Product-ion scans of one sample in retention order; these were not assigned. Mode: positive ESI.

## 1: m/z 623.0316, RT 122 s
m/z	Abundance
140.0628	14
144.0645	17
227.9168	15
270.1016	13
289.9276	11
312.9581	15
315.0188	10
333.9417	12
348.8793	10
375.9597	13
382.7237	14
385.2362	16
393.9744	11
409.8752	14
413.9986	19
416.9566	16
444.9195	11
449.1225	13
455.9958	19
456.9883	11
464.8196	14
475.9893	10
476.1033	10
477.9921	20
478.9008	10
478.9922	20
480.2112	10
487.8955	10
502.7473	10
507.9534	14
540.0085	56
558.0225	14
596.1502	10
619.1659	11
620.9777	18
623.0341	100

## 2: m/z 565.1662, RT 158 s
m/z	Abundance
111.0421	8
112.0505	18
119.0383	10
134.0313	10
136.0621	100
136.0920	10
137.0537	9
152.0517	11
156.0799	9
159.0943	10
161.0549	11
178.0916	10
186.0766	7
204.0779	7
213.0888	12
216.0900	13
218.0915	11
241.1371	8
261.1085	10
280.0949	10
307.1547	7
314.0635	13
331.0492	8
332.0703	23
333.0742	10
336.8434	8
341.1990	11
366.1382	8
375.1625	8
388.9755	9
416.2386	8
429.4993	8
430.1216	11
468.0527	10
468.1344	11
541.7460	8

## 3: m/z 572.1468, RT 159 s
m/z	Abundance
117.0660	9
120.0685	10
126.0551	9
135.0292	14
136.0632	12
139.0648	12
152.0551	100
153.0563	20
159.1069	11
189.0878	10
194.0318	11
207.0728	8
216.0881	9
231.1062	8
281.1572	8
282.1347	8
284.1249	13
296.8773	9
299.1801	8
324.7068	8
325.2587	11
328.0143	9
330.0589	8
330.1239	9
354.0485	9
363.1924	9
374.2159	10
388.0273	9
396.1754	12
419.1068	8
428.1655	8
456.6656	10
456.8951	8
472.2337	9
515.2467	8
517.0623	10

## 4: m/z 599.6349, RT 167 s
m/z	Abundance
112.0503	23
113.0493	12
127.0389	12
135.0295	25
136.0608	96
137.0593	12
143.1161	12
152.0560	100
153.0533	22
188.1049	12
191.0939	12
204.0826	19
207.1528	15
213.1234	12
216.0833	37
232.0761	15
268.1188	13
270.1146	17
283.1271	12
294.0922	15
299.1111	12
332.0763	21
333.0884	13
334.0784	12
370.1734	19
374.0733	12
374.1502	12
413.2425	13
417.2041	13
477.2186	13
477.5661	13
480.5596	13
505.9973	13
514.2315	13
547.7214	15
559.0944	12

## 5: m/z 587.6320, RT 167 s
m/z	Abundance
112.0512	100
113.0091	10
134.0303	11
136.0084	10
136.0601	81
137.0663	11
143.0736	11
144.0668	10
152.0547	66
154.1709	11
161.0571	16
168.0605	12
169.1369	12
187.1070	11
192.0762	11
216.0860	68
250.0966	12
283.1371	10
290.0540	11
298.1835	10
332.0713	39
340.0577	13
359.0405	11
375.2199	11
396.1909	11
412.0956	12
415.2169	14
418.1901	12
425.0775	11
450.1846	10
458.1959	12
469.0248	10
492.0645	17
497.5501	14
584.7551	10
585.2625	10

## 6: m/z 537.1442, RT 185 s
m/z	Abundance
129.1075	19
130.0660	12
171.0791	15
171.1441	15
175.0488	13
189.0852	11
203.1810	12
205.0157	42
212.1208	13
215.1396	12
223.0264	100
224.0293	14
229.9594	12
230.1253	15
241.0343	69
242.0366	12
254.1150	15
256.1566	12
264.0432	14
270.1085	11
284.1419	16
284.8696	14
295.0650	13
296.1622	15
317.0795	14
337.0626	15
361.9738	15
371.0778	73
373.9701	14
377.8706	13
386.1932	15
391.1141	16
410.1655	12
454.8963	12
511.3019	12
533.2205	15

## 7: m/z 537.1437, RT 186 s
m/z	Abundance
100.0785	8
106.9847	7
120.0468	5
129.1013	6
136.0619	12
143.1118	7
166.0003	5
177.0242	6
192.1123	7
198.0007	6
205.0148	56
205.0469	7
206.0301	11
211.1173	6
213.0976	6
223.0255	100
224.0233	9
227.1974	7
241.0374	54
242.0451	8
291.1172	6
295.1503	6
335.0691	6
345.2023	6
351.0328	8
355.1605	6
371.0800	45
372.0778	12
373.0633	9
373.1132	7
374.0661	7
389.0915	7
393.6907	6
398.1723	6
412.1809	7
518.2249	6

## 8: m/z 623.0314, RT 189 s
m/z	Abundance
99.9930	26
103.9917	48
127.0861	60
128.0898	31
155.0757	56
212.1033	55
214.1202	27
230.1221	27
231.1546	34
245.0672	32
251.1101	29
254.1411	26
270.0298	32
286.1424	28
296.8603	30
311.1673	36
324.0266	37
338.1764	27
352.1696	37
353.0543	26
365.9823	31
371.0807	40
371.1496	34
376.9666	34
378.0481	26
404.1045	36
432.2433	29
451.0205	30
464.9485	27
478.0003	41
517.7812	28
540.0038	97
558.0182	52
566.2576	29
576.7363	27
623.0333	100

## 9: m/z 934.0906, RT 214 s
m/z	Abundance
127.0570	10
138.0493	18
144.0669	12
168.0684	22
186.0771	48
187.0786	11
189.0851	9
204.0859	100
204.1312	17
205.0844	10
210.0672	11
215.1424	13
272.1278	8
329.1459	12
352.1621	13
366.1345	36
366.1900	10
367.1373	15
368.1341	13
369.3824	10
370.1393	12
427.2610	10
451.2359	10
527.8537	9
566.2671	9
569.2145	38
570.2169	9
570.2762	12
571.2260	9
571.2687	12
696.2996	10
814.5529	9
872.7396	9
930.7670	12
931.4282	16
931.7801	16

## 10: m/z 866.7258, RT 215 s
m/z	Abundance
126.0548	13
138.0566	10
144.0646	18
168.0646	19
169.0647	9
170.1261	7
186.0722	9
187.1059	7
204.0845	100
205.0953	6
206.0932	8
277.1816	10
304.1174	9
324.1341	7
325.1478	7
330.1169	7
359.1804	9
365.8835	10
366.1358	24
367.1362	19
368.1381	9
369.8488	8
384.1371	7
385.1390	7
428.2644	7
430.1919	6
495.2166	10
509.3034	8
528.1874	10
551.2357	8
554.9617	8
569.2170	13
570.2083	7
670.9987	8
744.9392	8
773.4032	6

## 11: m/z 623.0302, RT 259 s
m/z	Abundance
101.0733	32
111.0421	25
120.0838	66
127.0839	48
129.0991	28
143.1166	25
147.0987	24
155.0783	24
159.0770	27
160.1090	23
204.0490	26
205.0982	27
213.1179	27
219.1527	29
243.1355	25
309.1614	24
327.1690	24
330.1241	26
379.6618	30
382.9341	33
384.1527	23
399.1051	29
402.2247	25
414.3146	23
420.9037	31
441.2461	24
450.8435	24
452.6815	26
476.2861	25
501.0154	31
523.8470	23
540.0066	75
556.2457	29
558.0193	47
561.1841	24
623.0256	100

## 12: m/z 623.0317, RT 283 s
m/z	Abundance
95.0855	59
102.0670	83
120.0798	62
129.0999	55
138.0845	54
173.1264	74
186.1610	63
219.0853	54
223.0844	56
245.1827	69
246.1362	54
261.1282	67
285.1081	65
296.0290	55
298.1637	56
299.1669	52
345.1399	54
352.7822	79
361.2748	57
393.9673	55
395.9641	60
401.1614	57
430.9225	65
436.0464	59
437.1929	81
439.8488	68
453.9517	53
455.9785	64
472.9605	51
477.9873	93
478.9715	72
516.6564	66
539.2051	63
540.0014	55
558.0228	100
584.7999	51

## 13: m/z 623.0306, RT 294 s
m/z	Abundance
120.0817	39
164.9213	51
184.1214	54
188.0997	42
192.1812	55
215.1367	36
248.9790	43
256.1312	36
261.1174	44
268.1225	34
303.2030	42
331.9471	34
336.8437	40
337.2634	35
341.1369	37
354.6850	54
364.1746	36
382.1450	42
384.9207	34
416.2552	35
439.4107	37
471.2885	48
476.3730	52
477.9890	50
490.0414	40
490.1382	42
501.0690	39
504.2824	38
527.1389	37
527.1967	34
540.0052	100
564.0039	36
564.0369	41
566.3054	43
584.9724	39
623.0332	74

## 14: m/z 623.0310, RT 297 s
m/z	Abundance
124.0768	15
129.0637	14
132.0756	11
135.1176	17
136.0713	12
189.0826	13
189.1181	12
207.1102	12
230.0801	12
250.1442	15
266.1211	14
270.9390	15
318.8307	14
318.9372	16
325.2483	12
326.1667	14
335.0002	13
335.1894	23
350.1695	12
352.1923	14
353.9442	25
367.1396	12
371.1845	12
393.9868	18
438.1824	16
444.9370	13
450.0252	17
472.2472	20
477.9796	12
504.9613	13
540.0032	22
541.0065	12
556.2459	13
558.0129	16
606.3434	16
623.0309	100

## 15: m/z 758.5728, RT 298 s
m/z	Abundance
138.0961	8
155.0982	9
177.1063	8
184.0711	100
185.0720	10
209.1349	7
213.0339	8
222.0789	8
223.1229	8
230.1434	7
249.0984	9
263.2332	9
264.1564	7
325.2770	8
337.2672	10
339.2872	7
356.0867	8
427.1835	9
430.2788	7
444.2077	10
444.8070	7
471.1721	7
478.9538	8
493.7406	11
504.3094	8
522.9741	10
527.2562	7
533.0004	7
573.0526	8
574.7431	8
588.8109	11
622.0244	11
653.0414	7
678.2794	8
684.5843	7
732.0450	12

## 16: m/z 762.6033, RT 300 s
m/z	Abundance
122.0567	9
134.0981	10
141.1118	10
171.1102	8
173.1288	9
184.0709	100
185.0720	9
185.1018	10
186.0799	10
212.1005	9
223.0901	7
242.1632	7
311.3043	9
324.6569	8
366.1537	9
375.2243	11
402.1848	8
412.1850	9
437.1971	8
444.9536	9
455.7361	10
488.3046	8
510.2729	8
524.3795	9
623.2641	8
629.9769	8
648.3050	8
650.8433	9
677.8669	8
686.0619	7
713.3409	9
725.0853	7
759.5840	9
760.4937	7
760.6065	7
762.6045	7

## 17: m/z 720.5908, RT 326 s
m/z	Abundance
83.9094	6
173.1027	7
175.1119	7
180.8213	6
184.0727	100
184.1134	7
185.0742	7
223.1259	7
233.0840	9
237.1472	7
282.1384	6
283.2681	9
304.2805	6
309.2105	7
331.2196	7
349.9277	6
362.8557	6
365.2263	7
377.2180	7
399.2721	7
407.2399	6
415.0597	6
437.1933	16
453.2105	6
463.1290	8
482.3401	8
486.1459	7
525.2860	6
538.4434	7
577.5127	9
578.5414	11
579.5571	6
590.9883	6
628.3367	10
684.1370	6
720.6013	8

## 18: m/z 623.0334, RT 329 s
m/z	Abundance
147.1084	23
201.0868	27
206.9586	21
225.9287	20
265.2527	22
278.1689	22
279.1877	23
289.9517	23
297.1517	20
323.2187	20
337.0933	43
358.1414	25
361.2669	28
366.1233	26
369.0733	26
371.1959	21
391.2098	20
396.2984	32
408.9948	32
414.2055	30
423.8986	21
427.1135	31
437.1911	41
438.1929	22
438.2281	33
446.7838	21
477.1759	23
477.9870	26
501.3538	24
506.2619	23
521.4022	21
532.3716	24
540.0051	59
540.0552	22
558.0201	29
623.0298	100

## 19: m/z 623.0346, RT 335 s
m/z	Abundance
104.1074	31
123.1154	36
157.0750	31
162.0796	29
162.1378	34
174.1321	40
191.0888	30
199.1465	45
213.1586	39
237.1502	35
265.2495	37
273.2146	31
307.2596	29
309.1965	42
310.1901	33
331.9581	31
339.2869	55
340.2967	29
367.1549	29
375.2168	33
399.1291	35
434.9095	37
437.1982	32
446.6620	33
449.1485	36
455.8509	32
484.2324	42
484.8888	31
488.8408	29
494.0321	31
510.5561	42
511.2481	29
524.2568	34
532.7249	32
539.9957	50
623.0327	100

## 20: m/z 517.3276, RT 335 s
m/z	Abundance
103.1212	13
104.1083	33
119.0877	13
125.0013	17
135.0806	12
146.0014	12
184.0733	100
202.0775	13
229.1674	16
230.9312	13
244.2528	10
269.9876	11
274.0861	10
284.1487	12
287.9850	12
288.1841	13
308.8541	12
322.2938	12
323.0258	12
330.8507	13
331.0098	10
331.0641	16
335.1457	11
336.1801	11
355.2107	13
355.2393	16
365.1313	11
366.7779	16
387.1941	14
394.3460	13
415.2906	11
439.1359	11
453.1385	15
458.2308	12
490.3759	13
502.3344	18

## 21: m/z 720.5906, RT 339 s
m/z	Abundance
98.9166	9
104.1095	9
125.0007	12
143.1238	10
165.1665	10
165.9953	10
184.0726	100
185.0479	9
185.0733	13
185.1615	14
186.0742	9
202.0352	11
256.2586	11
291.0529	9
302.2658	9
304.2818	15
304.3500	13
341.2901	11
410.1456	12
416.2594	9
421.2344	8
426.0503	8
436.2787	9
437.1935	37
437.9745	11
444.8993	12
450.3501	11
458.7332	11
474.8818	9
486.2643	9
506.7901	12
585.1650	10
638.8950	10
639.8903	10
686.4216	11
720.5826	13

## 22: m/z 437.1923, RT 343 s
m/z	Abundance
119.0493	8
120.0905	9
140.9230	7
144.0647	12
156.0776	7
179.1785	8
184.0707	7
196.1673	7
200.2393	7
201.9815	7
209.1148	8
211.1059	7
213.0861	9
226.8351	8
227.9022	7
228.9809	8
237.1319	7
242.0365	7
252.2394	8
266.2937	7
267.1957	10
277.1355	9
282.1551	8
299.2536	7
301.1609	8
303.1225	9
313.9934	8
321.3025	11
323.6693	8
339.2182	12
341.1187	7
342.3608	8
349.1510	9
361.2860	7
419.1155	7
437.1917	100

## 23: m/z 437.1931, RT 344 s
m/z	Abundance
97.9896	10
105.0343	11
105.9797	13
119.0883	11
125.0863	13
137.0469	12
137.1330	12
138.9641	12
144.9728	10
146.0710	13
168.1201	11
195.9677	16
201.1291	12
205.0385	11
210.1826	12
217.0860	11
222.9774	13
228.9778	12
241.9715	15
250.1096	10
253.2032	15
277.8772	10
295.2119	12
298.2664	11
299.2629	13
303.1143	18
313.2048	11
326.2601	12
332.9475	12
333.0346	13
337.0933	14
338.2498	12
340.1720	10
343.2735	14
390.3336	12
437.1920	100

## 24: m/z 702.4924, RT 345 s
m/z	Abundance
119.0883	6
124.9996	6
132.0961	4
133.0872	5
136.0736	5
142.0603	5
155.0164	6
184.0723	17
208.1242	5
270.1444	5
285.2858	6
287.2702	5
288.2515	4
288.2882	100
289.2914	32
290.2951	9
322.2866	7
337.2723	9
339.2727	4
355.0632	5
364.2527	6
365.1388	7
375.2398	4
392.2919	6
400.9978	4
421.2547	5
437.1943	5
462.3720	4
469.1461	6
486.2554	5
492.1251	5
509.2184	6
542.3945	5
543.3347	5
568.1566	6
602.8094	5

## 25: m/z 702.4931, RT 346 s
m/z	Abundance
119.0832	6
120.0795	4
123.1132	5
151.1086	5
153.0944	5
155.0114	5
184.0705	18
201.1178	5
215.1338	5
221.1555	5
229.0890	5
286.2727	13
288.2865	100
289.2901	26
290.2906	7
291.3242	5
303.2202	6
304.2822	6
306.8519	5
313.2751	5
337.1079	6
365.2755	6
376.2763	5
386.1385	5
397.2346	6
429.2318	5
435.1581	4
436.6896	4
437.1849	7
445.1732	5
468.0530	4
519.0897	4
555.5989	4
563.5129	5
626.4245	4
627.1461	6

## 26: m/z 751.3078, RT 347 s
m/z	Abundance
119.0839	8
120.0817	7
141.0952	6
184.0760	13
185.0802	10
185.1316	7
217.0683	8
223.1525	7
245.2727	10
266.1534	8
274.1419	7
291.0256	7
333.2925	12
334.3045	11
337.0998	19
337.1428	9
337.2377	7
338.2350	6
339.2595	7
361.2750	8
362.2877	6
363.2911	8
371.3873	7
373.2054	8
385.0766	7
417.1600	8
437.1915	100
437.2464	10
438.1924	45
461.1288	7
462.1325	7
522.7056	8
606.5560	8
660.3920	10
662.3398	7
685.4111	7

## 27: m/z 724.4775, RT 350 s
m/z	Abundance
131.0699	5
133.0872	4
143.0119	4
177.1194	5
184.0723	25
185.0721	10
186.0767	4
201.1600	5
217.0683	6
220.1249	6
253.1145	5
288.2818	5
296.2852	5
299.2593	5
308.1870	5
309.2348	6
310.2660	4
314.6945	5
319.1997	4
323.9301	4
337.2851	5
339.1130	5
365.1424	4
377.2284	5
391.6935	5
417.1640	4
420.8874	5
437.1907	100
437.3004	6
438.1993	30
439.1980	5
453.1764	6
467.3521	5
583.1322	5
622.0090	5
640.2065	4

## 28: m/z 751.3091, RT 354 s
m/z	Abundance
149.1309	5
155.0808	4
157.1348	5
173.1263	5
184.0732	8
245.2231	5
263.1654	5
272.2396	6
332.2950	5
337.1010	18
337.2306	5
337.3073	5
338.1036	5
338.2738	9
339.2121	5
339.2780	6
385.2173	6
386.9868	5
389.3131	5
409.1758	5
411.1687	5
434.2505	5
437.1903	100
438.1964	39
439.1969	12
440.9623	5
453.1724	5
459.1632	6
464.8503	7
485.5062	5
503.2697	5
506.3694	6
543.2792	6
543.3765	5
606.5544	7
627.2559	5

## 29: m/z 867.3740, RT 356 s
m/z	Abundance
107.9678	7
120.0840	7
150.9719	6
203.0990	8
251.1608	7
266.2607	8
313.2691	7
322.1337	6
337.2818	6
344.1877	7
347.1000	8
406.9673	7
437.1953	15
451.4603	8
453.1663	100
453.3165	9
454.1732	27
455.1703	17
456.1787	6
456.2841	7
465.2149	7
479.2847	6
544.3224	6
553.2683	7
555.2714	9
575.1580	8
588.9509	7
604.5377	17
607.5748	6
646.5858	7
649.0751	6
654.8107	9
672.5399	9
759.2888	7
770.1567	9
817.5694	8

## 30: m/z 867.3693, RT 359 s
m/z	Abundance
437.1955	6
453.1670	100
454.1689	24
455.1704	13

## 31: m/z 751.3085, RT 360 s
m/z	Abundance
184.0723	10
341.3511	4
437.1939	100
438.1994	25
439.1977	8

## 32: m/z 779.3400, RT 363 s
m/z	Abundance
104.1094	12
120.0926	12
123.1154	8
178.1129	8
183.1462	9
184.0709	17
199.1716	8
307.2943	7
331.2849	7
337.1027	8
350.0688	9
361.2707	7
363.2494	8
365.1338	42
365.2711	11
366.1306	17
366.3553	9
367.0595	8
367.3643	7
368.3632	8
391.0682	7
410.1775	7
436.5234	8
437.1300	7
437.1913	100
438.1942	40
439.1942	10
442.3533	7
453.2145	9
475.1674	8
485.2650	7
496.4561	9
543.3345	8
577.2380	7
586.9067	7
664.6030	7

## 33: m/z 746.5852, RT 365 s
m/z	Abundance
98.1058	4
104.1054	4
165.9210	5
166.0491	4
184.0717	100
185.0777	6
241.0972	4
269.2696	5
286.3008	4
308.2941	8
310.3301	4
331.3065	4
332.3167	5
339.2850	6
341.3022	6
437.1939	18
439.1901	5
449.2033	5
500.2774	5
508.3800	4
547.9365	5
577.1094	4
603.7665	5
605.5486	7
606.5546	10
746.5881	5

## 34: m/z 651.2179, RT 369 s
m/z	Abundance
103.1200	6
104.1077	6
108.0876	6
140.0700	6
149.0581	5
177.1115	5
223.1347	5
227.1315	5
240.0919	6
258.2768	6
261.0284	6
264.2689	5
282.2739	5
308.9239	6
326.1380	6
329.1425	5
335.1638	5
336.2565	5
337.1045	100
337.2342	6
337.2634	5
338.1019	19
339.2450	5
340.1536	7
364.2770	5
365.1342	12
375.1012	6
381.1353	5
403.0864	6
437.1903	12
438.1948	5
440.1361	5
475.7310	7
482.7155	6
482.9951	5
510.4617	8

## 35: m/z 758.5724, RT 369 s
m/z	Abundance
117.0687	7
123.1132	10
124.9961	8
140.0677	8
149.0436	7
176.0945	7
182.9500	7
184.0716	100
185.0695	9
186.0823	7
189.0826	7
215.1543	10
314.2682	8
337.1096	17
337.2744	7
338.1095	8
340.2894	6
341.4014	6
357.1716	8
401.1691	6
417.1399	8
418.3158	7
420.1824	7
425.0783	7
437.1910	12
438.1994	7
445.2515	7
485.2785	9
485.8523	8
504.1085	8
576.3312	6
617.5270	7
644.5096	8
666.1623	7
675.3109	8
758.5751	8

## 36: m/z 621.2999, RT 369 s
m/z	Abundance
104.1062	29
123.1132	31
143.0905	30
150.8107	27
155.0078	27
175.1450	27
184.0690	36
185.1348	23
233.1721	28
235.2072	35
251.1450	25
265.2625	24
272.2265	26
296.9257	31
309.1371	24
319.1858	23
320.0956	26
324.2477	35
337.1048	73
338.2755	36
355.2993	24
357.2430	25
361.2709	100
362.2737	28
365.1294	25
377.0288	23
381.1198	28
381.9352	24
433.2570	23
437.1261	23
437.1883	35
475.2175	31
479.0234	29
505.3277	24
540.0051	32
602.4874	26

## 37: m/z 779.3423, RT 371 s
m/z	Abundance
104.1053	11
120.0817	8
125.1352	10
169.1320	7
184.0708	16
202.1623	9
247.1319	14
251.1576	10
269.1684	11
269.2173	9
337.1174	11
337.2707	7
339.2889	8
361.2729	16
362.3560	8
362.9125	7
365.1305	50
365.3630	9
366.1378	19
366.2624	8
367.3758	8
388.8465	10
409.1155	10
415.3189	8
423.2236	8
425.2586	7
435.8967	7
437.1923	100
438.1944	22
453.1216	7
459.9217	8
459.9856	11
483.2137	8
500.9089	8
566.3244	9
591.5732	9

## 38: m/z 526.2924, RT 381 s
m/z	Abundance
98.9871	9
104.1088	9
111.0883	5
119.0845	5
125.0012	8
136.1176	6
155.0103	7
173.0189	9
173.1325	4
184.0711	100
185.0746	39
186.0733	13
265.2536	4
282.2764	9
339.2889	34
340.2892	15
341.2994	7
385.2799	17
387.2877	5

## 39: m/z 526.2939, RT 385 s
m/z	Abundance
98.9864	7
104.1079	9
105.1110	6
120.9638	5
123.1146	5
125.0019	6
133.1018	7
140.0654	4
142.0320	4
145.9966	4
155.0108	5
184.0722	100
185.0744	36
186.0768	19
187.1642	4
195.0090	7
265.2485	6
308.1314	5
339.2885	54
340.2905	16
353.3947	5
361.9135	4
385.2707	6
462.1884	5
463.2183	5
481.2268	16
507.3452	4

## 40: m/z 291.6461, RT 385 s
m/z	Abundance
93.0688	13
95.0487	13
98.9889	16
106.1148	12
107.0918	12
110.9794	13
118.0191	13
118.9170	13
119.0862	13
130.0751	13
140.1454	18
161.0969	25
165.0337	12
165.0618	16
175.1146	12
176.0603	13
177.1751	15
179.1040	16
184.0703	21
185.9251	13
193.9352	12
194.9914	20
205.2037	14
210.0876	12
223.1363	15
226.0066	12
226.0813	17
233.1544	32
235.1768	15
240.0931	21
245.1391	15
249.1834	100
250.1858	37
250.9687	12
251.1880	13
253.1021	13

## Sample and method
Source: Homo sapiens
Mass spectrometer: maXis
Sample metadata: treatment: culture in medium at set pH; material: cystic fibrosis sputum; clinical group: cystic fibrosis; dose: pH 6.5
Data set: WinCF pH Experiment Dec 2015
